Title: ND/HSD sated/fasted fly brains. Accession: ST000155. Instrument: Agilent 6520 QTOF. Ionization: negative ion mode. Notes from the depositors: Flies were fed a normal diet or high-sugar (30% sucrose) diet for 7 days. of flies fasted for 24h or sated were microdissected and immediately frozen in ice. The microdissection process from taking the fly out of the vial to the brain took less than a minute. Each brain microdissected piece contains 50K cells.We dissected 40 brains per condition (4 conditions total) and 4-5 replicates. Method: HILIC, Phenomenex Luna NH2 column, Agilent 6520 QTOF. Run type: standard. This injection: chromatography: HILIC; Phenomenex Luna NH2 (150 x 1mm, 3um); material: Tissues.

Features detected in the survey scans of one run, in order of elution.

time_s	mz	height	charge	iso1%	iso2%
537	174.060	6.3e2	-	-	-
537	230.991	5.9e2	-	-	-
537	263.049	5.2e2	-	-	-
538	227.203	8.6e2	-	-	-
538	388.814	6.0e2	-	-	-
538	1003.924	5.9e2	-	-	-
538	855.978	5.2e2	-	-	-
538	250.142	4.6e2	-	-	-
540	173.076	6.0e2	-	-	-
540	345.088	5.0e2	-	-	-
541	199.170	7.9e2	-	-	-
541	794.009	5.7e2	-	-	-
541	168.963	5.0e2	-	-	-
542	354.851	6.4e2	-	-	-
542	280.990	5.0e2	-	-	-
542	272.877	4.7e2	-	-	-
543	258.923	7.2e2	-	-	-
543	293.178	7.0e2	-	-	-
543	365.886	4.7e2	-	-	-
544	256.236	8.8e2	-	-	-
544	370.865	6.5e2	-	-	-
544	248.042	6.3e2	-	-	-
544	727.987	4.7e2	-	-	-
545	312.896	4.7e2	-	-	-
546	263.043	7.7e2	-	-	-
546	311.902	6.0e2	-	-	-
546	241.214	5.9e2	-	-	-
546	312.987	5.2e2	-	-	-
546	138.940	5.2e2	-	-	-
547	205.158	5.7e2	-	-	-
547	263.047	5.6e2	-	-	-
547	402.994	5.4e2	-	-	-
547	423.096	4.6e2	-	-	-
549	284.270	5.6e2	-	-	-
550	130.990	6.2e2	-	-	-
550	908.051	4.8e2	-	-	-
553	186.973	9.9e2	-	-	-
553	212.076	5.6e2	-	-	-
553	175.162	5.3e2	-	-	-
553	211.060	5.0e2	-	-	-
